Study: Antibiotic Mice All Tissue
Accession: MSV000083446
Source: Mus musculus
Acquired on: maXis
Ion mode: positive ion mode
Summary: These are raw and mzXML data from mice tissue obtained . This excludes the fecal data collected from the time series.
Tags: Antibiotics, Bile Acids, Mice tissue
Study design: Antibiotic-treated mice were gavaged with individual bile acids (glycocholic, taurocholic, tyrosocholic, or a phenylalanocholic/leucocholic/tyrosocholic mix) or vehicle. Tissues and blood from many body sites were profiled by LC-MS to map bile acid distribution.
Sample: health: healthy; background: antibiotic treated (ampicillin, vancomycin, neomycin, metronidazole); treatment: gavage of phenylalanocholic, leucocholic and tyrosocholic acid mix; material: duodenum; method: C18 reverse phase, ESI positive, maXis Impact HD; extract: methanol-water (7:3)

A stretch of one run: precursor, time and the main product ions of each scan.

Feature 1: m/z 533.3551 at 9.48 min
361.1901 100
362.1939 37
305.1253 28
495.2995 19
417.2545 16
418.2542 9
474.3141 8
306.1292 8
473.3269 6
495.2402 5
277.2014 5

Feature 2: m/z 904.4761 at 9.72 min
305.9835 100
306.9852 14
268.0041 14
284.0005 13
305.9308 11
303.9895 10
307.9952 8
563.2642 8
602.2724 6
322.0082 5
313.2736 5
269.0206 5
175.1313 5
807.3580 4
265.9799 4
324.0271 4
189.0028 4
266.9995 4
149.1299 4
611.2313 4
446.0971 4
421.1130 4
489.3117 4
530.1274 4
190.1779 4
284.9981 4
562.2637 3

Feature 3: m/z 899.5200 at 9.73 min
283.9987 100
267.9957 51
562.2592 47
184.0716 22
281.9890 16
599.5073 14
578.2428 13
522.2223 13
535.2145 12
322.0094 12
506.2156 12
563.2703 11
104.1079 10
313.2289 10
506.1655 10
426.2675 9
268.9951 9
564.2298 9
478.3368 8
401.1275 8
285.9771 7
86.1018 7
756.3685 7
305.9833 7
491.2358 7
562.1821 7
146.9811 7
133.1079 7

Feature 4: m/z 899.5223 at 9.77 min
283.9974 100
268.0011 47
562.2598 41
599.5054 35
184.0732 30
305.9756 24
285.0047 22
601.5223 17
522.2302 12
266.0083 11
600.4930 10
303.9821 10
578.2551 10
322.0152 9
419.0648 9
563.2628 9
426.2671 7
564.2462 7
309.0057 7
313.2731 7
744.3532 7
281.9835 7
479.3203 6
284.9642 6
324.0266 6
185.0772 6
401.1510 6
521.2217 6

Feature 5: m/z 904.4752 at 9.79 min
305.9782 100
904.4788 22
306.9784 15
284.0009 13
268.0070 10
602.2361 9
303.9830 8
269.0036 6
307.9758 5
102.0926 5
184.0714 5
600.5221 5
285.9951 4
601.5144 4
289.9931 4
284.9960 3
346.0131 3
902.4846 3
627.5314 3
265.9954 3
310.0155 3
562.2569 3
602.5233 3
322.0143 3
599.5040 3
563.2576 3
603.2610 3
257.9531 2

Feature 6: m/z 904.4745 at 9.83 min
305.9806 100
904.4753 33
306.9816 18
267.9993 14
283.9974 11
564.2671 8
285.0025 8
104.1047 8
184.0700 6
600.5079 5
562.2512 5
307.9852 5
146.9810 4
603.5135 4
508.2313 4
303.9921 4
289.9841 3
479.3625 3
623.4977 3
269.0109 3
601.5065 3
95.0871 3
603.2577 3
257.0172 3
322.0155 3
560.1624 3
151.1097 3
506.2764 3

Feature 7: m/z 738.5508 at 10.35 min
738.5563 100
282.2519 4
283.2775 4
164.0002 3
175.1456 3

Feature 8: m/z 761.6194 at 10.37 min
184.0720 100
264.2665 26
518.4822 11
265.2659 7
185.0721 7
519.4971 5
282.2745 5
698.5347 5
135.1126 4
758.5792 4
536.4905 3
580.5103 3
193.1586 3
109.0248 3
97.1030 3

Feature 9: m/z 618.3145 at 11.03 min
333.0694 100
335.0624 76
521.2271 54
315.0573 33
523.2160 27
540.0029 26
522.2223 21
558.4814 17
334.0701 13
316.0606 13
475.9887 13
477.9810 13
577.2741 12
317.0464 12
331.9567 10
87.0497 10
291.9397 9
560.0109 8
411.9740 8
578.2768 8
287.9511 8
351.2909 8
311.9411 7

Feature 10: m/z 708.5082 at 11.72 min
551.3297 100
663.4605 70
607.3972 52
495.2706 52
164.9219 47
222.8819 42
664.4642 29
552.3315 27
608.4066 21
224.8782 18
439.2042 13
140.9065 12
496.2661 12
495.1996 10
708.5025 10
254.8250 9
539.4128 9
256.8235 9
665.4410 8
629.2128 7
553.3455 7
609.4012 7
80.9491 7
511.2835 7
217.0873 7
258.8311 6
665.4824 6
142.9424 6

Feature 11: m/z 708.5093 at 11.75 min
551.3239 100
663.4535 88
607.3913 83
495.2640 60
664.4529 36
608.3909 32
552.3310 28
496.2698 27
439.2011 17
663.3865 12
222.8732 10
609.3857 9
607.3309 9
164.9223 8
553.3417 8
497.2752 7
665.4825 6
553.3029 5
551.2619 5
554.3385 4
151.0378 4
164.9007 4
349.2142 4
457.1353 4
579.4790 4
391.2265 4
663.2899 4

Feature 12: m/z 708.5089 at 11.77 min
551.3249 100
607.3832 91
663.4423 77
495.2574 58
664.4437 49
608.3929 41
552.3274 39
496.2591 24
607.2905 14
553.3239 13
609.3891 11
665.4623 10
439.1970 8
665.4119 7
497.2782 6
664.3421 4
164.9222 4
639.4897 4
495.0240 4
551.1885 4
90.9789 3
554.3317 3
341.1574 3
663.2774 3
664.3085 3
475.8085 3
607.2462 3
666.4066 3

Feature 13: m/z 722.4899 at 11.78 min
685.4169 100
607.3942 83
551.3276 58
495.2708 48
663.4595 40
608.4052 28
496.2661 26
664.4460 25
552.3527 20
552.3149 18
639.4756 13
551.2603 12
553.3347 12
663.3099 9
609.4003 8
665.4601 8
686.3751 8
663.3625 7
640.4990 7
686.4597 7
495.1728 7
439.2276 6
497.2785 6
498.3156 5
552.2305 5

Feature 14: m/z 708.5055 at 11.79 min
551.3296 100
607.3922 73
495.2667 64
663.4542 43
608.3937 41
552.3335 30
496.2730 20
664.4564 18
439.2018 10
497.2649 7
553.3349 7
665.4514 6
609.3970 5
440.2130 2
610.3671 2
383.1313 2
551.1321 2

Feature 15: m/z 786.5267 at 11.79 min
124.0851 100
184.0699 42
607.3858 19
125.0808 17
551.3230 16
663.4470 14
495.2575 8
608.3821 8
496.2621 8
552.3210 6
185.0788 6
664.4612 5
664.3633 5
665.4767 4
123.0879 3
426.7969 2
649.5240 2
609.3922 2
142.9397 2

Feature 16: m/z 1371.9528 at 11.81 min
708.5095 100
709.5119 67
663.4519 38
710.5195 20
664.4462 12
708.4292 8
184.0733 6
607.3823 6
710.3483 5
609.3870 5
1085.3752 5

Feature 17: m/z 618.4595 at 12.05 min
560.4954 100
561.4979 38
80.9465 5
351.9069 5
110.0506 4

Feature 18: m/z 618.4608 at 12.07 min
560.5099 100
561.5118 31
560.4457 17
561.4488 11
560.5798 9
560.3946 9
80.9374 9
539.9921 8
172.0981 6
558.0312 5
562.5307 5
271.9115 5

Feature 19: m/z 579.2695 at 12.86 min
164.9201 100
142.9375 22
511.2766 16
132.9852 15
465.2393 8
158.9653 8
135.0036 7
175.0304 6
574.5161 6
190.9034 5
216.9230 5
154.9905 4
162.9955 4
575.5212 4
191.0260 3
177.0100 3
217.0778 3
204.0613 3
299.1117 3
165.9134 3
512.3106 3
221.0052 3
166.9117 3
200.9053 3
260.9464 3
282.2827 3
576.5502 3
190.9741 2

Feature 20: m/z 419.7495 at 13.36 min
184.0714 100
163.0174 46
125.0003 44
359.1664 39
185.0101 25
223.0297 19
174.9889 16
187.0067 16
229.0346 13
140.9867 13
181.0249 12
225.0439 12
176.9906 12
86.0949 12
192.9989 11
191.0363 11
191.0010 11
360.1701 11
154.9999 11
189.0089 10
182.9986 10
265.0608 9
200.0259 9
205.0119 9
164.9947 9
203.0051 9
361.1893 9
165.0224 9
